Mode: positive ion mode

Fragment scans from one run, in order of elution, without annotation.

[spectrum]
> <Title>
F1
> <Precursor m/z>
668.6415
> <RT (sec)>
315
* (650.6547 : 22)
* (650.6357 : 19)
* (466.9047 : 24)
* (362.9283 : 18)
* (340.3653 : 23)
* (328.3202 : 38)
* (311.3152 : 21)
* (310.3372 : 16)
* (293.3000 : 18)
* (292.2983 : 28)
* (280.3114 : 22)
* (262.9231 : 19)
* (256.9639 : 20)
* (226.9498 : 100)

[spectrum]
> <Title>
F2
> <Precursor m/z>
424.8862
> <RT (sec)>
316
* (355.8932 : 21)
* (331.9301 : 22)
* (288.9242 : 62)
* (288.9064 : 44)
* (269.9372 : 15)
* (245.1366 : 21)
* (245.1180 : 29)
* (244.9041 : 18)
* (239.1459 : 100)
* (226.9543 : 45)
* (220.9369 : 43)
* (220.9263 : 40)
* (218.9274 : 27)
* (203.0713 : 36)

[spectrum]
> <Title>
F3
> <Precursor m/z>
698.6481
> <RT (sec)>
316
* (698.6575 : 100)
* (662.6531 : 28)
* (662.6435 : 26)
* (584.9252 : 23)
* (362.9269 : 45)
* (356.9032 : 24)
* (309.2743 : 33)
* (300.2860 : 23)
* (288.9145 : 76)
* (278.2883 : 23)
* (226.9504 : 67)
* (225.0707 : 23)
* (220.9360 : 34)
* (198.9550 : 22)

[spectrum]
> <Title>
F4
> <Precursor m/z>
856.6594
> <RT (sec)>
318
* (776.7946 : 12)
* (721.6680 : 10)
* (697.8821 : 10)
* (502.3298 : 17)
* (478.8504 : 11)
* (472.8636 : 10)
* (433.2424 : 10)
* (306.8973 : 10)
* (267.9271 : 10)
* (256.9605 : 11)
* (242.9207 : 13)
* (227.9545 : 12)
* (226.9491 : 100)
* (209.1234 : 10)

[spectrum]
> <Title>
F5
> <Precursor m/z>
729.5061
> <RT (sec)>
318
* (729.5153 : 100)
* (486.9076 : 14)
* (457.0991 : 14)
* (452.3261 : 18)
* (452.3071 : 15)
* (451.3181 : 54)
* (450.2935 : 15)
* (449.2819 : 54)
* (319.2221 : 19)
* (319.2062 : 30)
* (319.2024 : 28)
* (269.1894 : 16)
* (226.9639 : 39)
* (226.9518 : 97)

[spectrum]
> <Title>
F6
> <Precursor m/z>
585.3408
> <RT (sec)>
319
* (540.8439 : 17)
* (479.2344 : 16)
* (453.8791 : 19)
* (378.8913 : 16)
* (371.2184 : 15)
* (361.0245 : 21)
* (354.9163 : 17)
* (328.9054 : 15)
* (278.8999 : 18)
* (267.9249 : 17)
* (256.9622 : 17)
* (242.9230 : 23)
* (232.9048 : 17)
* (226.9530 : 100)

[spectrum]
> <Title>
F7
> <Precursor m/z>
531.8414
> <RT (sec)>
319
* (489.8024 : 41)
* (469.8305 : 27)
* (444.8273 : 25)
* (430.9043 : 31)
* (381.7933 : 27)
* (362.9226 : 47)
* (350.8821 : 28)
* (340.9999 : 24)
* (328.8518 : 28)
* (288.9205 : 38)
* (242.9232 : 39)
* (232.9095 : 29)
* (226.9567 : 100)
* (200.9533 : 47)

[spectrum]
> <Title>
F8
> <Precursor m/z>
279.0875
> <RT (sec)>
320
* (277.2266 : 8)
* (238.0469 : 17)
* (236.0582 : 9)
* (223.0282 : 9)
* (222.9592 : 8)
* (220.0703 : 8)
* (219.0585 : 51)
* (205.0210 : 11)
* (203.0212 : 9)
* (203.0001 : 11)
* (201.0450 : 100)
* (200.0051 : 8)
* (197.0115 : 8)
* (194.9970 : 8)

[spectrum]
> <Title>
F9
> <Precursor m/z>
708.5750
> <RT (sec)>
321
* (536.7857 : 11)
* (412.3307 : 18)
* (411.3307 : 29)
* (394.3164 : 23)
* (393.3489 : 23)
* (393.3158 : 100)
* (379.3359 : 11)
* (365.3170 : 21)
* (267.1683 : 15)
* (251.1770 : 12)
* (227.9529 : 15)
* (226.9824 : 14)
* (226.9513 : 45)
* (209.1301 : 14)

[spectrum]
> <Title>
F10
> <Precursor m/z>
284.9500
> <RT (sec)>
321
* (254.9723 : 64)
* (251.2340 : 59)
* (242.0985 : 64)
* (237.1013 : 57)
* (236.9292 : 52)
* (231.0985 : 52)
* (229.9457 : 59)
* (227.1501 : 50)
* (226.9633 : 61)
* (225.0509 : 59)
* (212.0602 : 57)
* (207.1761 : 100)
* (203.9449 : 57)
* (199.1509 : 64)

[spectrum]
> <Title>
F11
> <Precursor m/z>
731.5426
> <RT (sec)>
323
* (729.5309 : 82)
* (663.7845 : 19)
* (583.7331 : 16)
* (564.9066 : 15)
* (451.3145 : 26)
* (362.9189 : 24)
* (288.9200 : 24)
* (256.9629 : 20)
* (243.9432 : 16)
* (228.9569 : 19)
* (226.9499 : 100)
* (225.0440 : 19)
* (200.9732 : 17)
* (198.9516 : 17)

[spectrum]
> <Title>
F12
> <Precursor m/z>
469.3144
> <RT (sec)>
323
* (456.8958 : 21)
* (409.9043 : 20)
* (383.6960 : 21)
* (356.9107 : 24)
* (332.9439 : 30)
* (294.9221 : 35)
* (292.9252 : 27)
* (284.1780 : 26)
* (283.1752 : 100)
* (250.9139 : 20)
* (243.8643 : 21)
* (232.9059 : 20)
* (226.9082 : 33)
* (200.9520 : 34)

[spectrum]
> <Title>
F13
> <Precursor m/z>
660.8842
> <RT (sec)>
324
* (515.9430 : 18)
* (456.8604 : 20)
* (439.2119 : 22)
* (432.9644 : 17)
* (373.9268 : 13)
* (361.9830 : 16)
* (344.8731 : 14)
* (301.2177 : 14)
* (255.9681 : 14)
* (236.9292 : 13)
* (226.9522 : 100)
* (216.9197 : 15)
* (204.9694 : 19)
* (200.9561 : 24)

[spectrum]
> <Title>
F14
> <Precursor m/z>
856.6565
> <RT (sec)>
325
* (604.8259 : 8)
* (594.4698 : 6)
* (488.7600 : 6)
* (399.1776 : 6)
* (362.9177 : 11)
* (354.9167 : 6)
* (331.9524 : 6)
* (310.9174 : 9)
* (288.9266 : 15)
* (232.9291 : 7)
* (226.9493 : 100)
* (225.0463 : 6)
* (214.9319 : 8)
* (198.9586 : 10)

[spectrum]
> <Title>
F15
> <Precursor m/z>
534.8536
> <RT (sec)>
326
* (454.2300 : 24)
* (432.9062 : 31)
* (421.9043 : 36)
* (399.9088 : 29)
* (398.8948 : 23)
* (398.8397 : 22)
* (330.9105 : 29)
* (329.2204 : 36)
* (300.9358 : 34)
* (262.9214 : 100)
* (226.9628 : 47)
* (226.9519 : 85)
* (225.0554 : 22)
* (204.8970 : 21)

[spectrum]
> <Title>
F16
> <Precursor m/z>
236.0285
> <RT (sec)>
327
* (221.7539 : 8)
* (220.1809 : 34)
* (220.1248 : 18)
* (219.1736 : 100)
* (219.0292 : 16)
* (217.1573 : 18)
* (217.0107 : 19)
* (208.8955 : 6)
* (208.8778 : 14)
* (207.1799 : 6)
* (204.0017 : 14)
* (202.9994 : 22)

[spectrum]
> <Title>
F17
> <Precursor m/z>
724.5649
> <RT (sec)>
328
* (690.5450 : 12)
* (689.5461 : 20)
* (409.3102 : 18)
* (408.9115 : 7)
* (392.3141 : 13)
* (392.3000 : 30)
* (391.3215 : 24)
* (391.2989 : 100)
* (377.3159 : 7)
* (364.3064 : 7)
* (363.3030 : 12)
* (363.2674 : 16)
* (226.9523 : 34)
* (211.1102 : 7)

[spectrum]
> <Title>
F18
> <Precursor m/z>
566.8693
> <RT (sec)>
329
* (539.9042 : 11)
* (514.8681 : 17)
* (430.9078 : 19)
* (420.9156 : 11)
* (419.8869 : 11)
* (371.2199 : 16)
* (362.9269 : 76)
* (330.9283 : 12)
* (294.9456 : 29)
* (294.9328 : 20)
* (244.9001 : 12)
* (242.9380 : 12)
* (226.9510 : 100)
* (216.9248 : 13)

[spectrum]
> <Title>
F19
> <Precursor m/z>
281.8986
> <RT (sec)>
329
* (280.1161 : 40)
* (280.0952 : 100)
* (279.0892 : 25)
* (254.9731 : 22)
* (253.1545 : 18)
* (251.1831 : 18)
* (250.1790 : 91)
* (240.9352 : 17)
* (220.0608 : 40)
* (214.9231 : 20)
* (203.0742 : 41)
* (201.0825 : 18)
* (201.0491 : 62)
* (196.0030 : 24)

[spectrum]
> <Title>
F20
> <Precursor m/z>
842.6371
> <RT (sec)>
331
* (749.8801 : 9)
* (717.9228 : 9)
* (648.8600 : 9)
* (446.8348 : 9)
* (430.9200 : 8)
* (379.3500 : 8)
* (359.9545 : 9)
* (319.7471 : 8)
* (298.9727 : 10)
* (288.9222 : 16)
* (265.0019 : 8)
* (251.9236 : 8)
* (226.9532 : 100)
* (219.0994 : 8)

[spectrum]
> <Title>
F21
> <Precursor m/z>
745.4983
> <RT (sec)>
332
* (632.8469 : 15)
* (515.9343 : 15)
* (498.8313 : 15)
* (470.8651 : 13)
* (362.9688 : 16)
* (312.9995 : 16)
* (294.9214 : 18)
* (288.9253 : 22)
* (278.8961 : 13)
* (256.9612 : 15)
* (226.9829 : 20)
* (226.9686 : 22)
* (226.9507 : 100)
* (220.9438 : 14)

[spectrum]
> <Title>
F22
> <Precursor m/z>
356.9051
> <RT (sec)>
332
* (340.3710 : 22)
* (338.3484 : 28)
* (331.9259 : 16)
* (315.2932 : 14)
* (288.9261 : 61)
* (288.9163 : 82)
* (279.0213 : 16)
* (274.8892 : 13)
* (261.9169 : 12)
* (254.2054 : 13)
* (239.0168 : 13)
* (220.9368 : 100)
* (219.1198 : 16)
* (206.8892 : 14)

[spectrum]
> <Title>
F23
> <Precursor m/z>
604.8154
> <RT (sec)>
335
* (536.8437 : 77)
* (489.8036 : 85)
* (487.8129 : 44)
* (471.7906 : 42)
* (362.9183 : 56)
* (352.9039 : 40)
* (336.9314 : 48)
* (331.9262 : 40)
* (328.9707 : 44)
* (288.9308 : 55)
* (286.9221 : 47)
* (262.9205 : 59)
* (226.9475 : 100)
* (220.9316 : 58)

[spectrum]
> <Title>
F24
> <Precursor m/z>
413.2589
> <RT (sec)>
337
* (411.0991 : 47)
* (395.3368 : 100)
* (302.1789 : 47)
* (294.0149 : 48)
* (289.9058 : 47)
* (288.9182 : 61)
* (271.2027 : 93)
* (269.1883 : 77)
* (262.9176 : 53)
* (251.1564 : 45)
* (226.9459 : 69)
* (220.9358 : 75)
* (219.1561 : 48)
* (218.9495 : 79)

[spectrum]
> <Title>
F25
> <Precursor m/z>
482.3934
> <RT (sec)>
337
* (482.3970 : 14)
* (387.9821 : 13)
* (331.9152 : 13)
* (288.9226 : 14)
* (284.2103 : 15)
* (284.1829 : 14)
* (284.1736 : 13)
* (283.2088 : 13)
* (283.1957 : 13)
* (283.1778 : 100)
* (280.8116 : 12)
* (239.1439 : 15)
* (226.9498 : 49)
* (225.0521 : 14)

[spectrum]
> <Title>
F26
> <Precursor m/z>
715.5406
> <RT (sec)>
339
* (436.3235 : 23)
* (435.3456 : 26)
* (435.3238 : 100)
* (433.3143 : 28)
* (430.9228 : 15)
* (418.8695 : 16)
* (362.9322 : 23)
* (310.3157 : 15)
* (303.2344 : 26)
* (303.2245 : 25)
* (260.9280 : 20)
* (226.9505 : 100)
* (216.9236 : 30)
* (198.9569 : 16)

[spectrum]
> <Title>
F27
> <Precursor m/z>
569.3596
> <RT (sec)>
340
* (487.8125 : 9)
* (476.9078 : 10)
* (461.9400 : 9)
* (430.9110 : 10)
* (430.8434 : 9)
* (371.2229 : 15)
* (362.9363 : 11)
* (294.8817 : 12)
* (271.2365 : 12)
* (254.9847 : 11)
* (226.9744 : 13)
* (226.9498 : 100)
* (198.9567 : 13)
* (194.9348 : 10)

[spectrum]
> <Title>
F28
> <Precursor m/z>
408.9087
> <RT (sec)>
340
* (319.8434 : 29)
* (279.1773 : 27)
* (279.1619 : 45)
* (272.9478 : 100)
* (267.2178 : 28)
* (251.1758 : 29)
* (250.2112 : 29)
* (226.9470 : 64)
* (226.9421 : 42)
* (226.0535 : 40)
* (220.9500 : 30)
* (208.9110 : 29)
* (198.9605 : 37)
* (195.1264 : 89)

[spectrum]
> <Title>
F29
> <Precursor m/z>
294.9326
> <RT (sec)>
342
* (293.1992 : 11)
* (277.2215 : 11)
* (277.1807 : 23)
* (267.0020 : 12)
* (266.9826 : 12)
* (235.1724 : 12)
* (226.9674 : 39)
* (226.9518 : 100)
* (225.0510 : 37)
* (221.1161 : 11)
* (220.9386 : 10)
* (206.2138 : 10)
* (198.9068 : 11)
* (195.0312 : 12)

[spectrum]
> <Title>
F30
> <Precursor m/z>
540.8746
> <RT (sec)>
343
* (414.8820 : 28)
* (404.9135 : 25)
* (398.9937 : 20)
* (362.9109 : 28)
* (352.9239 : 18)
* (336.9317 : 77)
* (327.2036 : 79)
* (306.9148 : 22)
* (278.8999 : 29)
* (278.8957 : 23)
* (268.8919 : 22)
* (226.9505 : 97)
* (200.9621 : 26)
* (200.9498 : 100)
